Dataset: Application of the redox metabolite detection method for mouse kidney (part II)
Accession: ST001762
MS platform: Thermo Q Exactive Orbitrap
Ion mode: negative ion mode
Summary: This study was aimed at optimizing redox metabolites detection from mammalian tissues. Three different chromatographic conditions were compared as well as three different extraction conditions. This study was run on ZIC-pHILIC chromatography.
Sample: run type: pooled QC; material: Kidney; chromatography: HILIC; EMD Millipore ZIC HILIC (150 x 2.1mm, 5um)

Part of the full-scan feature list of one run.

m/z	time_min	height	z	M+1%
262.976	3.77	1.2e6	-	-
256.237	3.77	1.1e6	-	-
139.989	3.79	1.9e7	-	-
159.985	3.79	8.3e6	-	-
198.002	3.79	2.7e6	-	-
241.974	3.79	1.5e6	-	-
417.950	3.79	1.1e6	-	-
216.978	3.82	4.9e6	-	-
123.986	3.82	2.5e6	-	-
258.094	3.82	2.2e6	-	-
233.981	3.84	3.8e6	-	-
305.970	3.84	3.5e6	-	-
111.994	3.84	2.4e6	-	-
129.019	3.84	2.1e6	-	-
106.996	3.84	1.5e6	-	-
168.045	3.84	1.5e6	-	-
167.005	3.84	1.4e6	-	-
395.994	3.84	1.2e6	-	-
398.967	3.86	3.2e6	-	-
261.511	3.86	1.4e6	-	-
140.982	3.86	1.9e7	-	-
227.005	3.86	1.7e7	-	-
135.986	3.86	5.0e6	-	-
171.015	3.86	3.7e6	-	-
225.997	3.86	2.7e6	-	-
395.007	3.86	1.8e6	-	-
234.969	3.86	1.7e6	-	-
394.915	3.86	1.6e6	-	-
233.976	3.86	1.4e6	-	-
286.971	3.86	1.3e6	-	-
257.981	3.89	2.9e9	1	13
229.986	3.89	2.7e8	1	14
152.989	3.89	2.3e8	1	7
169.992	3.89	1.2e8	-	-
197.987	3.89	1.2e8	1	9
122.991	3.89	6.5e7	-	-
273.976	3.89	5.2e7	-	-
153.997	3.89	3.6e7	-	-
261.980	3.89	2.1e7	1	17
200.017	3.89	2.1e7	1	12
